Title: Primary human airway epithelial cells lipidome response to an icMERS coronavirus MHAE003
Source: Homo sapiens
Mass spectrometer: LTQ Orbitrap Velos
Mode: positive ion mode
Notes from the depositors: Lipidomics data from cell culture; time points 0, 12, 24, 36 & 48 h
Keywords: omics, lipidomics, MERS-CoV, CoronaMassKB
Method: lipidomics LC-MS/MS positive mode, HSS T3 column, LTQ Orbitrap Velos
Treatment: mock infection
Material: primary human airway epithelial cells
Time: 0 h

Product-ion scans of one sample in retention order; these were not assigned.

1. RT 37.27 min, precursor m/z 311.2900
85.1086  74
149.1464  57
179.1982  100
195.1503  43
201.2582  36
209.1872  62
269.2495  82
295.0861  47

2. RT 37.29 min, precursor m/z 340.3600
96.1209  3
111.1317  4
116.0885  3
125.0973  3
140.1701  2
170.2224  2
179.1609  3
209.2295  2
212.2269  4
242.2954  32
252.2959  3
268.2936  3
269.3301  2
290.0482  2
297.3462  4
298.3129  13
304.2372  6
305.2842  4
306.3641  4
313.7323  3
322.3816  100
323.3609  43
325.1494  4

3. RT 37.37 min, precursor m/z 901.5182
547.4189  10
561.5836  4
575.7496  65
641.7078  100
652.8757  5
659.9186  14
667.4885  4
676.6155  5
715.9014  8
716.9008  66
717.8595  5
721.8992  4
730.9164  5
757.5925  4
781.9209  15
782.9867  8
787.8044  4
789.1317  6
799.7834  8
803.7770  6
810.6703  6
811.9219  8
815.0018  8
816.4960  25
817.1910  9
825.6267  6
834.9865  5
841.4346  16
842.8690  5
843.7249  11
865.9833  11
869.7909  7
870.3982  5
883.1271  20
883.8538  28
885.6144  8

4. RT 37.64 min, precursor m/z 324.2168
83.0197  7
85.1035  7
125.1569  10
141.1060  7
180.1100  13
211.0961  9
214.1590  7
219.0511  10
222.2026  8
226.2690  27
239.2271  31
264.3324  50
278.2676  10
279.2576  100
307.3625  38

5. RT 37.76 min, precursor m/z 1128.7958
228.2296  2
255.3105  100
256.0166  7
271.3341  1
299.3043  3
355.4362  1
469.6520  1
487.5862  3
497.5904  1
531.6953  2
559.5642  2
575.6055  1
585.6927  1
603.6003  2
619.6373  1
629.8149  1
647.9232  1
707.6641  2
857.8146  3
885.9204  3
929.7285  1
1111.0818  6
1112.0751  39
1112.9446  2

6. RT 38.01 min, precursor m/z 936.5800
296.2565  18
364.4152  23
589.4808  28
610.2779  17
642.7737  23
667.6482  23
669.8705  15
681.4575  23
769.0884  19
790.7987  27
813.5474  16
817.7579  17
823.8866  19
825.7986  20
842.8007  19
845.7970  22
849.7997  47
851.0752  26
851.7504  80
855.8619  16
860.6710  33
862.3760  20
872.8966  17
873.7107  27
876.0127  27
876.9543  45
878.1923  19
890.9089  22
893.6249  28
894.9249  20
902.2207  34
905.3655  19
907.1095  23
918.5735  100
919.9641  32
927.8851  16

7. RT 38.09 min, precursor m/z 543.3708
302.1621  3
337.2211  3
365.4369  4
374.4432  6
389.4525  4
403.4277  4
405.6743  6
409.9203  3
416.9167  4
421.3556  4
422.5177  6
431.5208  10
438.6895  3
442.4463  3
454.6548  7
457.4190  4
458.2999  10
459.7609  4
469.7610  4
479.8545  7
480.4745  13
482.9516  5
485.6863  9
487.4828  67
496.5520  9
497.5350  15
498.4935  33
499.3786  9
506.8228  4
507.9237  5
508.6032  14
524.6844  14
525.6080  100
526.4268  23
527.7903  3
534.4235  5

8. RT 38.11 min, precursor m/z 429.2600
95.0859  1
97.1012  1
98.9843  6
109.1014  1
111.1173  1
118.0864  2
123.1167  1
135.1168  1
149.0450  3
151.1475  1
163.1476  1
167.0558  1
175.1116  1
208.9530  3
257.1898  1
271.2056  1
303.1948  1
317.1302  2
341.0171  4
354.3377  2
355.3397  1
359.0286  9
373.1928  20
393.3519  3
411.3621  7
429.2554  100

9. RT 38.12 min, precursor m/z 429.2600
109.1304  2
149.1584  1
159.1310  1
163.2015  1
203.1638  2
217.2321  2
229.2626  2
261.3018  2
295.3492  2
302.7127  2
303.3422  14
317.3493  4
319.0685  18
341.1544  49
353.2458  2
354.7248  4
359.2048  4
369.2999  4
372.7022  3
373.3268  100
374.2069  4
383.4640  6
399.3248  1
410.4785  2
412.4430  5

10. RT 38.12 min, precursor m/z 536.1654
95.0858  1
109.1011  2
123.1169  2
149.0448  57
167.0554  21
221.0840  10
223.0636  8
225.0427  8
239.0947  7
281.0510  51
283.0298  2
299.0616  100
324.9867  1
326.9651  4
341.0180  6
344.9760  33
355.0686  3
359.0281  13
415.0363  15
417.8558  1

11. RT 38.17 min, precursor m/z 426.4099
95.1266  3
109.1490  3
111.1486  3
141.9955  2
144.1779  16
192.1930  2
268.2721  3
307.2632  2
311.7965  3
334.3494  2
342.3441  7
349.2372  4
355.4076  2
356.3994  3
369.3979  4
370.3634  15
396.6906  3
408.4834  100
409.4973  81
410.4807  2
418.1809  5

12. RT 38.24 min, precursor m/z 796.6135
227.2800  100
227.9459  16
271.2890  2
315.3571  1
359.3849  4
737.8811  3
762.7997  3
778.8705  3
779.8464  5
